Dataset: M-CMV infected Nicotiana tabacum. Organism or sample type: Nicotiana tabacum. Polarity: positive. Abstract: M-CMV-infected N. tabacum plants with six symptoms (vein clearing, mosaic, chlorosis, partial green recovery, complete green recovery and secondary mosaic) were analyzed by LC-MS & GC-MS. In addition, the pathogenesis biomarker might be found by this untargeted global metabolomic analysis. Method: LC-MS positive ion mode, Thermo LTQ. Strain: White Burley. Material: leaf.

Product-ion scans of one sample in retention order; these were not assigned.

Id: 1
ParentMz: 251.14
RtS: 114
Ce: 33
mz_array: [88.90,113.86,115.01,138.15,162.93,192.16,193.20,234.20,235.26]
intensity_array: [11,6,4,2,6,9,1,100,11]

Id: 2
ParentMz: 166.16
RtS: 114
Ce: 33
mz_array: [119.97,120.90,149.00]
intensity_array: [100,4,5]

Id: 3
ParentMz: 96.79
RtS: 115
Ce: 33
mz_array: [67.93,68.92,96.86]
intensity_array: [1,2,100]

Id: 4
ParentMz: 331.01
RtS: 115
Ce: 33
mz_array: [119.93,165.87]
intensity_array: [9,100]

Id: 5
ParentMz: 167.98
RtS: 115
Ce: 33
mz_array: [120.04,121.05,121.96,148.82,149.93]
intensity_array: [19,100,4,1,6]

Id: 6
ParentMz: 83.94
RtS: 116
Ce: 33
mz_array: [83.78]
intensity_array: [100]

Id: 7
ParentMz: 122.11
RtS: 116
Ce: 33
mz_array: [104.89,122.01]
intensity_array: [100,31]

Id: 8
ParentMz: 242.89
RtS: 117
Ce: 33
mz_array: [104.90,121.96,123.86,196.18,225.08]
intensity_array: [5,100,1,2,1]

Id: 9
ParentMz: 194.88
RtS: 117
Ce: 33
mz_array: [105.05,121.89,134.05,135.05,161.90,162.98,167.03,176.01,177.08,178.06]
intensity_array: [8,100,2,5,19,18,4,7,22,3]

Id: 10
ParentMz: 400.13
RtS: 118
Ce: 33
mz_array: [121.95,148.94,204.87,279.04]
intensity_array: [100,3,2,32]

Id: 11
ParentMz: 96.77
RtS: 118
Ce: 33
mz_array: [95.89,96.96]
intensity_array: [42,100]

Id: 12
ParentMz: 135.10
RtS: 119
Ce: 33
mz_array: [88.90,106.88,116.90,135.06]
intensity_array: [100,3,3,27]
